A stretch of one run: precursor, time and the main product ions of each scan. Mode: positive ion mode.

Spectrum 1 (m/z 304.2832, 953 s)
strong (>30%): 256.2626 304.2804
medium (5-30%): 91.0540 122.0808 212.2364
weak (<5%): 118.0859 151.0719 221.1501 233.1498 244.1687 286.2731

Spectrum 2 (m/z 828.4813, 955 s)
strong (>30%): 283.0299 291.1644 335.1963 811.4013
medium (5-30%): 194.9421 235.0687 238.9799 247.1319 255.0896 279.1003 299.1136 317.1948 327.0314 371.1091 415.1204 459.1370 629.5567 685.3058

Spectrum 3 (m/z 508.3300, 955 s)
strong (>30%): 184.0490 490.3497 491.3292 508.3362
medium (5-30%): 421.2697

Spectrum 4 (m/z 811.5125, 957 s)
strong (>30%): 296.1729 340.2033 440.3079 484.3524 528.3991 572.4199 660.4827 720.4997
medium (5-30%): 384.2384 428.2490 471.2970 515.3036 616.4527 663.3245 676.4827 677.4431 704.5214 794.5288

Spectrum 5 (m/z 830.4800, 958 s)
strong (>30%): 285.0241 291.1918 335.1924 812.4706 813.4625
medium (5-30%): 196.9811 240.9986 247.2191 283.0477 284.0280 292.2563 299.0997 317.2443 329.0768 336.1983 373.1027 687.3784 814.4128

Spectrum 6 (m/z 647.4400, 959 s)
strong (>30%): 291.2010 587.4247 630.4395 631.4310
medium (5-30%): 191.0351 209.0638 235.0639 247.1790 279.1071 323.1062 335.2089 505.2612
weak (<5%): 147.0093 165.0396 253.0494 255.1126 317.1943 367.1449

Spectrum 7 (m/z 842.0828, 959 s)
strong (>30%): 339.9408 468.0222 825.0144
weak (<5%): 467.3325 486.0627 656.5739 731.3749 823.4161

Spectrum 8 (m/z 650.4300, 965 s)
strong (>30%): 235.0429 291.1836 292.1769 506.2485 632.4133 633.4046
medium (5-30%): 191.0236 236.0513 247.1471 279.0626 280.0948 293.1802 323.0958 335.2242 336.2209 337.2343 505.2550 507.2567

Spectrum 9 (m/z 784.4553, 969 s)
strong (>30%): 283.0436 291.1969 335.2142 767.4658
medium (5-30%): 194.9891 235.0842 239.0069 247.1711 255.1017 279.1177 289.2165 299.1522 317.2305 327.0676 371.1230 415.1354 641.2870 766.6896

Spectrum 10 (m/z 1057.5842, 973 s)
strong (>30%): 387.2595 528.2844 530.2807
medium (5-30%): 389.2421
weak (<5%): 388.2314 510.4027 529.3522

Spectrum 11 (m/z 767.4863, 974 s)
strong (>30%): 296.1772 340.2236 440.3271 471.3140 484.3519 528.4012 616.4583 676.4807
medium (5-30%): 384.2487 427.3169 472.2985 515.3207 572.4152 619.3719 633.3896 660.4860 704.4515 750.4943

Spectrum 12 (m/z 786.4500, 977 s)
strong (>30%): 183.9894 285.0248 291.1623 335.1902 769.4324
medium (5-30%): 196.9611 235.0722 241.0740 247.1530 279.0967 283.0441 292.1668 317.1855 329.0735 336.2073 373.0797 643.3003 768.5690

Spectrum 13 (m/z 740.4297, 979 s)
strong (>30%): 282.9975 291.1707 335.2030 597.2527 723.4018
medium (5-30%): 150.9229 194.9871 209.0677 235.0437 238.9481 247.1398 255.0886 317.1977 327.0112 371.0557 415.1296 599.5152 722.3276

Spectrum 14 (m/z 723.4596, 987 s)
strong (>30%): 296.1541 340.1879 440.3190 471.2923 484.3533 515.3540 572.3939 632.4394 706.4595
medium (5-30%): 239.0981 310.1776 384.2206 427.2941 428.2634 528.3663 559.3447 589.3524 660.4381

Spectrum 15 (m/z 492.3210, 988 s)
strong (>30%): 475.2766 483.8817
medium (5-30%): 421.3083 422.2939 432.2869 435.2478 436.2290 474.3263
weak (<5%): 377.2747 419.2496 456.4031 475.8794

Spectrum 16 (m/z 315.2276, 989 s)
strong (>30%): 117.0341 133.0467 165.0469 187.0908 209.0640 245.1316 297.1851
medium (5-30%): 89.0853 121.0744 177.0710 193.0869 221.0994 227.0837 253.0828 259.0887 269.1489 271.1750 287.2210

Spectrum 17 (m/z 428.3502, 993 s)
strong (>30%): 298.9953 382.1934 410.2662 411.2099
medium (5-30%): 243.1289 271.1963 318.8524 340.9494 355.1599 372.2287 381.1516 392.2923 397.2604
weak (<5%): 279.1877 285.1297 309.1783 383.1800 393.2567

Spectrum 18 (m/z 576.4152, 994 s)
strong (>30%): 531.3738 533.2584 558.3030 559.3509
medium (5-30%): 288.3268 413.2779 435.2875 461.3528 487.4352 502.3588 520.2886 521.3153 530.3267 532.3204 534.2929 540.5319 541.3070 567.6641

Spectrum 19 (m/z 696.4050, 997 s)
strong (>30%): 150.9284 283.0208 291.1548 335.1805 553.2274 679.3658
medium (5-30%): 165.0151 194.9622 209.0160 235.0605 238.9898 247.1413 255.1684 279.1058 317.1968 327.0222 371.0506 678.4204

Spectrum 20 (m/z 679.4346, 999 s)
strong (>30%): 296.1676 440.3101 471.3574 528.3785 531.2999 662.4335
medium (5-30%): 239.0992 252.1374 283.1276 340.1974 384.2206 396.3004 427.2982 484.3861 515.3442 572.4592 588.4093 616.4125

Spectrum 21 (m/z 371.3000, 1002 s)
strong (>30%): 227.0719 228.0691 354.2102
medium (5-30%): 315.1251 353.2803 355.0269

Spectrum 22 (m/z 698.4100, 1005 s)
strong (>30%): 285.0339 291.1832 555.2374 681.3717
medium (5-30%): 152.9520 196.9697 209.0563 235.0681 241.0133 247.1630 255.0985 283.0352 292.1876 317.1773 329.0572 335.2012 373.0782 554.2747

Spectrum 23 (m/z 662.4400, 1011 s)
strong (>30%): 291.2202 645.4534
medium (5-30%): 205.0607 209.0639 235.0946 247.1731 249.0757 255.1252 279.0982 293.1217 305.2287 335.2394 337.0640 349.2451 505.2506 519.2794 644.6285
weak (<5%): 161.0171

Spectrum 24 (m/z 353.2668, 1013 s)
strong (>30%): 315.2277
medium (5-30%): 271.1238 283.1231 297.1417 297.1697 309.2195 316.2312 325.2139 335.2005
weak (<5%): 121.0641 175.1110 203.1059 233.1491 245.1494 269.1519 295.1675 311.1991 317.2309

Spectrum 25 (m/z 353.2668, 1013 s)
strong (>30%): 227.0675 297.1052 335.1889
medium (5-30%): 133.0652 283.1494 291.1762 295.1955 307.1359 309.2195 315.1712 317.2330 325.1870 336.1901
weak (<5%): 165.0405 203.0622 271.1064 279.1550 311.1722

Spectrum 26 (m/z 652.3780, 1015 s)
strong (>30%): 150.9473 283.0587 291.2014 335.2368 509.2250 635.3943
medium (5-30%): 165.0471 184.0307 195.0208 209.0865 235.1144 239.0382 247.1740 253.0955 259.1414 327.0976 597.3817 634.6087

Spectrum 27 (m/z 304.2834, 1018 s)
strong (>30%): 122.0432 256.2529 286.2299 304.2798
medium (5-30%): 74.0688 212.2401 233.0867 242.2811 247.2004 248.1934 268.2396 285.2353 287.1494
weak (<5%): 217.1401 218.0982 257.1844 258.2277 276.2423

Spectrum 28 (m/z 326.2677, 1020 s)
strong (>30%): 269.1160 270.1194
medium (5-30%): 135.0800 136.0834 153.0691 214.1436 233.0354 241.2158 270.1752 308.2079
weak (<5%): 95.0857 112.0754 213.0511 214.0566 251.0456 269.0820 270.0858 298.2234

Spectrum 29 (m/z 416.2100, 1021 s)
strong (>30%): 119.0851 120.0884

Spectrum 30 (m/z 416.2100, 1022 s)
strong (>30%): 119.0465 120.0483
medium (5-30%): 126.9950 133.0449 278.0719 295.0792 296.0766 398.1680 399.2613
weak (<5%): 91.0622 127.9701 134.0606 234.1249 247.0865 248.0452 277.1612 279.1563 280.0860

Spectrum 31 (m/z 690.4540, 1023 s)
strong (>30%): 184.0451 587.4664 672.2734 673.4038 690.4450
medium (5-30%): 305.3019 505.4572 549.4903 592.4717 603.3027 605.1989 617.3638 631.3950 634.4890 654.4893 655.3859 660.4211 681.7963

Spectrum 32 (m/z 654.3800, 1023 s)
strong (>30%): 151.0149 153.0119 233.1525
medium (5-30%): 121.0642 147.0798 152.0183 165.0902 234.1559 247.2046 259.1685 291.2306
weak (<5%): 109.0230 133.0853 146.9813 149.0956 184.0724 248.2073 313.2724

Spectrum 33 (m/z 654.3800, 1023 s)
strong (>30%): 152.9542 285.0494 291.1918 335.2200 511.2089 636.3469 637.3710
medium (5-30%): 150.9737 209.0464 233.1202 247.1756 283.0434 292.1963 329.0925 510.2298 518.3239 597.3502 598.3637

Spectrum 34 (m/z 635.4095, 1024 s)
strong (>30%): 296.1691 340.2073 441.3287 471.3339 484.3629 617.4401 618.4164
medium (5-30%): 239.1137 252.1509 310.2004 383.2873 396.2842 427.3058 487.2860 528.4059 544.3980 559.3645 572.4137

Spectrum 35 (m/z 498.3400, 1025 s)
strong (>30%): 184.0726 185.0762 186.0771 442.2174
medium (5-30%): 104.1066 239.1270 441.2153
weak (<5%): 270.2808 415.3139 461.9451 480.3329

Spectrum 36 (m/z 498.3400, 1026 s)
strong (>30%): 184.0105 185.0138 480.3295
medium (5-30%): 186.0276 441.2055 442.2008 455.3132 479.3312 481.3239
weak (<5%): 427.2974 428.3034 462.1578 478.3217

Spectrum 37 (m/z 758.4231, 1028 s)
strong (>30%): 493.2397 741.3785
medium (5-30%): 183.9791 529.3494 573.3718 740.6024 758.4140
weak (<5%): 289.1258 340.0563 617.5640 635.4697 643.4078 723.4670

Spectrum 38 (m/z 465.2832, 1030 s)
strong (>30%): 437.2389
medium (5-30%): 237.0525 353.2134 391.2578 409.1984 419.2383 447.2463
weak (<5%): 167.1474 193.0715 255.0966 363.1836 429.2034 448.1693

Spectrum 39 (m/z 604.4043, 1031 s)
strong (>30%): 587.3764
medium (5-30%): 235.0429 279.0460 291.1741 335.2108 461.2195 586.4083 604.4091
weak (<5%): 191.0957 209.0330 247.1387 265.1858 317.2540 323.1571 519.2628 544.4523 569.4196 588.0142

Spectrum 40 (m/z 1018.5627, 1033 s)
strong (>30%): 493.2112 549.3073 777.3661 833.4503
medium (5-30%): 265.1118 1001.5490
weak (<5%): 327.2420 793.4257

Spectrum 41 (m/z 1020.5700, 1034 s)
strong (>30%): 494.2428 550.3314 778.3835 779.3910 834.5488 835.4735 1003.5810
medium (5-30%): 265.1884 493.2286 495.3121 549.4299 551.4045 777.3685 833.6412 985.5438 1002.3701 1020.5760
weak (<5%): 794.3571

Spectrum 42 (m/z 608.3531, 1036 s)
strong (>30%): 465.1520 591.3207
medium (5-30%): 150.9595 165.0257 194.9993 209.0344 238.9719 253.0652 283.0165 291.1732 327.0606 335.1940 552.3281 590.5421
weak (<5%): 235.0732 247.1694 297.0980 371.0766

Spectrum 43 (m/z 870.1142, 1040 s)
strong (>30%): 496.0496
medium (5-30%): 339.9270 514.0588 853.2037
weak (<5%): 852.5626

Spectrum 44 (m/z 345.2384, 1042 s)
strong (>30%): 245.1202 327.1892
medium (5-30%): 233.0703 289.0967 313.1924 315.2007
weak (<5%): 239.1475 242.2318 245.9540 261.1107 273.2587 285.2749 299.1625 309.1555 317.2196 326.1864 328.1555

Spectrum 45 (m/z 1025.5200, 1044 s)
strong (>30%): 1007.5584 1008.6088

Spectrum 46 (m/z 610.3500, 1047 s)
strong (>30%): 121.0643 153.0119
medium (5-30%): 147.0798 151.0149 152.0183 165.0902 247.2044 291.2304
weak (<5%): 93.0694 109.0224 122.0677 133.0854 149.0952 153.0464 197.0380 209.1164 248.2080 292.2339

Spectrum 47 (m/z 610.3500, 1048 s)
strong (>30%): 285.0534 467.1851 593.3271
medium (5-30%): 150.9704 152.9687 165.0435 209.0622 241.0087 253.0771 283.0710 291.2094 292.1836 329.0876 335.2214 465.1761 466.2123 592.3226
weak (<5%): 284.0816

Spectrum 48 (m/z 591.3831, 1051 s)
strong (>30%): 296.1806 427.2795 440.3071 515.3139 574.3916
medium (5-30%): 239.1165 252.1456 283.1484 334.1615 339.2459 380.2548 383.2810 443.2598 457.2746 484.3723 485.3441 500.3334 528.3179

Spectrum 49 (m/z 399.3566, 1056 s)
strong (>30%): 296.2359
medium (5-30%): 299.1009 353.1484 381.2201
weak (<5%): 199.0189 255.0654 256.0322 343.1129

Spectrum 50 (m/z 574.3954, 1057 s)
strong (>30%): 431.1921 557.3458
medium (5-30%): 165.0224 184.0153 209.0499 235.0584 249.0566 253.0556 291.1807 305.1873 335.1995 417.1659 556.3204
weak (<5%): 161.0379 247.1469 293.1024 349.2318 557.9507

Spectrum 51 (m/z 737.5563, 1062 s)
strong (>30%): 454.3641 586.4562 646.3971 719.3915 720.4691
medium (5-30%): 235.0816 263.2848 296.1346 340.1453 485.3956 498.3493 529.3798 603.4341 674.4678 677.5436 691.4568 701.4135 702.4057

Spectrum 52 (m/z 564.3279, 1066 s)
strong (>30%): 421.1451
medium (5-30%): 150.9610 209.0651 283.0430 291.1974 547.2900
weak (<5%): 165.0303 195.0068 239.0203 297.0798 327.0670 335.2299

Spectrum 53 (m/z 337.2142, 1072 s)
strong (>30%): 281.1751
medium (5-30%): 201.1335 301.2419 309.2321 319.2707 320.2605
weak (<5%): 107.0758 149.0875 229.1365 279.2573 302.2830

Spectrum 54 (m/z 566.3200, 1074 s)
strong (>30%): 153.0120
medium (5-30%): 121.0643 147.0798 151.0150 165.0903 197.0380 209.1163 247.2045 291.2306
weak (<5%): 109.0225 133.0853 152.0184 153.0464 285.0895

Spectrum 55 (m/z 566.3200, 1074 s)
strong (>30%): 423.1299
medium (5-30%): 152.9472 209.0466 285.0391 291.1785 335.2203 422.1819 549.2947
weak (<5%): 165.0255 241.0022 329.0848 548.4843

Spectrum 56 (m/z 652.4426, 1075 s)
strong (>30%): 529.3458
medium (5-30%): 291.1663 335.1865 403.1925 509.2157 635.3615
weak (<5%): 150.9388 283.0479 530.3553 546.3854 597.2427 634.4094

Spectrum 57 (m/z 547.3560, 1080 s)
strong (>30%): 396.3207 441.3283 471.3080 484.3256 530.3416
medium (5-30%): 290.1864 339.2102 352.2604 366.2732 371.2658 378.2180 383.3017 399.2467 413.2625 424.2852 427.2646 440.3216 456.3324

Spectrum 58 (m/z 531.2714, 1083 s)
strong (>30%): 235.1387 307.1012 387.2187 389.3211 390.2972 411.1719 513.3756
medium (5-30%): 119.0524 133.0429 243.0944 279.1278 291.2289 335.2485 373.1863 388.2348 397.2108 512.3741 514.3582

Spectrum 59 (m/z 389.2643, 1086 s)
strong (>30%): 315.2094
medium (5-30%): 129.0396 319.1712 333.1492 343.1772
weak (<5%): 129.9676

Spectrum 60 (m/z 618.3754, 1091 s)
strong (>30%): 601.4066
medium (5-30%): 289.1357 291.2994 305.2339 461.2138 475.2924 531.2979 600.4177
weak (<5%): 235.0605 279.1735 335.2249 349.3405 433.2134 573.4163 575.3400 582.3917 583.3951 599.5654

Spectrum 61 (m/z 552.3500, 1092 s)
strong (>30%): 184.0729 185.0765
medium (5-30%): 120.9658 164.0078 186.0773 389.3039 411.2856 509.2623

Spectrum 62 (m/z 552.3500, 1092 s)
strong (>30%): 184.0167 509.2707
medium (5-30%): 163.9516 185.0133 186.0366 411.2825 534.2814
weak (<5%): 429.2863 496.3576

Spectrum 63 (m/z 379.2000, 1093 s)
strong (>30%): 323.1369 343.2054 347.1675
medium (5-30%): 344.1922 346.2093 351.2056 361.2372 362.1804
weak (<5%): 306.1554 309.2274 333.2521 348.3043 360.2440

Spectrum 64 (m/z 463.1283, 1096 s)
strong (>30%): 389.1596 407.1976 417.2738 420.2434 427.3486 431.2785 435.3179 445.2875
medium (5-30%): 196.9907 347.2898 381.2531 393.2136 406.1633 416.3135 419.2694 425.2960 444.3026 446.2264

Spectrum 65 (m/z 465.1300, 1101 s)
strong (>30%): 171.0717 172.0801 391.1700 409.1440 447.2898 448.2829
medium (5-30%): 133.1035 177.0520 271.2173 283.1273 315.2628 377.2539 395.1850 405.2914 419.2667 429.3267 437.3376 446.3123

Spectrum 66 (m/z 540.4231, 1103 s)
strong (>30%): 281.1185 522.3871 523.3831
medium (5-30%): 225.0740 270.2419 358.1984 496.4580
weak (<5%): 181.0186 286.2264 342.2099

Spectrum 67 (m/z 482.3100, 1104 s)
strong (>30%): 341.2744 465.3683
medium (5-30%): 283.1215 339.2686 340.2836 426.2535 464.3105
weak (<5%): 425.2821

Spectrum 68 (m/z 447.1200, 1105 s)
strong (>30%): 387.1741 391.2313 431.0906
medium (5-30%): 335.1750 346.2404 347.2114 411.2608 417.2952 428.3044 429.2831
weak (<5%): 343.0138 373.1976 390.3302 401.2757 430.1811 438.1557

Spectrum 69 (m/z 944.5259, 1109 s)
strong (>30%): 549.3353 703.2727 793.4051 833.4943 909.5103 926.3716 927.4440
medium (5-30%): 618.3870 622.7426 633.3081 684.5401 741.5181 776.4324 857.4745 859.4600 888.3583 898.6002 908.6006

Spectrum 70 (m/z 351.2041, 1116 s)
strong (>30%): 281.0980 295.1412 315.2040 333.1924
medium (5-30%): 323.2535 351.2015
weak (<5%): 239.1120 267.2247 269.1835 277.1883 285.2268 309.2134 316.1041 334.2290

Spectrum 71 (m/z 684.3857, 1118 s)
strong (>30%): 667.3835
medium (5-30%): 184.0175 419.1729 429.1052 573.3141 666.4814
weak (<5%): 340.9890 493.3309

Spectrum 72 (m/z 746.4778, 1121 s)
strong (>30%): 184.0081 599.3163 605.5607 617.3055 655.3796 673.3206 711.4458
medium (5-30%): 561.3101 728.3068 729.4462
weak (<5%): 291.1891 335.2198 543.2625 559.2512 656.0563 685.5710 703.5099 730.9921

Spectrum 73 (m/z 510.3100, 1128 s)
strong (>30%): 369.3063
medium (5-30%): 184.0385 367.2915 368.2980 492.3722 493.3389
weak (<5%): 247.0751

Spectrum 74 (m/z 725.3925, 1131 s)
strong (>30%): 351.2880 707.5520 708.3983
medium (5-30%): 333.2905 339.9543 361.2709 362.2531 364.1937 365.3247 627.5569 666.4804 669.3744 695.3172
weak (<5%): 584.5093 624.2842 655.3637 679.3406 689.4526

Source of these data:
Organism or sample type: Homo sapiens
MS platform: LTQ Orbitrap Velos
Preparation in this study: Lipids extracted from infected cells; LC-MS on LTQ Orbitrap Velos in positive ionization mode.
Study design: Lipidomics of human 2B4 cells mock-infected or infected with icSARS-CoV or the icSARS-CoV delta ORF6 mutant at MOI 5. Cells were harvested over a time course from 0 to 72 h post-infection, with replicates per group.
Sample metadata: dose: MOI 5; strain: 2B4; time: 72 h post-infection; method: lipidomics, positive ionization, LTQ Orbitrap Velos; material: cells; treatment: icSARS-CoV delta ORF6 mutant infection
Dataset: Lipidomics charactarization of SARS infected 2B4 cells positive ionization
